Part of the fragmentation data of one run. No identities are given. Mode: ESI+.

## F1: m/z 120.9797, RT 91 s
'79.0157' '57.0', '90.3953' '61.4', '97.0260' '64.1', '99.5316' '100.0', '109.0313' '49.1'

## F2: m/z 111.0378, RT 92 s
'81.9080' '28.8', '87.0028' '82.5', '98.9940' '25.0', '99.0119' '100.0', '100.0372' '87.5', '111.0373' '15.0'

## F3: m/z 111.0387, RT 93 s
'87.0047' '100.0', '96.0201' '59.7', '97.0280' '86.1', '97.9859' '41.7', '99.0099' '81.9', '108.9545' '77.8'

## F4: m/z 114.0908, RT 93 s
'91.0657' '1.8', '99.3623' '11.9', '107.6491' '13.6', '114.0893' '100.0'

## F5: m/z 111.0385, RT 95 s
'97.0260' '13.4', '109.0334' '100.0'

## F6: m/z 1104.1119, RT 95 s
'183.0990' '100.0', '183.2050' '5.9', '184.1075' '22.7', '246.9192' '13.2', '622.0148' '27.7', '661.1766' '14.1',
'704.9606' '19.1', '852.0941' '16.8', '860.5236' '11.4', '860.5702' '6.8', '872.1384' '20.0', '909.3317' '21.4',
'916.3290' '11.4', '923.9453' '14.6', '936.4902' '25.9', '944.0001' '17.3', '948.6358' '15.9', '976.5883' '22.7',
'1060.0049' '10.9'

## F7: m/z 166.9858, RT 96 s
'84.9605' '94.4', '129.9604' '81.7', '131.0665' '77.4', '139.9823' '67.6', '147.9678' '54.9', '149.0750' '63.4',
'151.0916' '78.9', '153.0307' '88.7', '159.9186' '87.3', '166.9827' '100.0'

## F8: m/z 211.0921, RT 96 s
'97.1004' '33.9', '99.0416' '31.3', '105.0353' '83.1', '133.0838' '41.5', '143.9975' '51.7', '149.0581' '100.0',
'154.0629' '44.9', '167.0661' '53.4', '175.0899' '49.1', '195.0608' '44.1', '195.1223' '73.7', '211.0924' '16.1'

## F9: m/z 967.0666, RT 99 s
'141.0664' '27.8', '183.1189' '32.3', '445.8278' '25.6', '518.0355' '16.5', '518.7416' '21.1', '694.0035' '18.0',
'702.8087' '26.3', '704.0900' '33.1', '726.8697' '20.3', '789.9697' '20.3', '814.7632' '32.3', '816.1427' '30.1',
'873.0428' '22.6', '900.7614' '27.8', '922.0154' '100.0', '922.9848' '35.3', '923.0693' '25.6', '923.2566' '39.8',
'924.0332' '33.1', '950.9579' '15.8', '961.9508' '11.3', '962.9437' '16.5'

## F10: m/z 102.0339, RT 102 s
'84.9549' '29.5', '88.0230' '100.0', '97.0299' '67.4'

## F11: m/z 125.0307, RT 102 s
'105.9296' '65.1', '107.0826' '22.2', '125.0290' '100.0'

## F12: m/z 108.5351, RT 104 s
'80.0955' '74.2', '89.9611' '100.0', '90.9442' '79.3'

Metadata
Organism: Homo sapiens
Acquired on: maXis
Study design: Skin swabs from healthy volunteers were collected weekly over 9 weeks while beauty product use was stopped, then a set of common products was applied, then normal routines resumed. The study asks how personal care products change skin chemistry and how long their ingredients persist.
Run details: material: skin swab, Foot; method: C18 positive ESI, maXis Q-TOF; time: week 0.5; clinical group: healthy; treatment: personal products before study
Study: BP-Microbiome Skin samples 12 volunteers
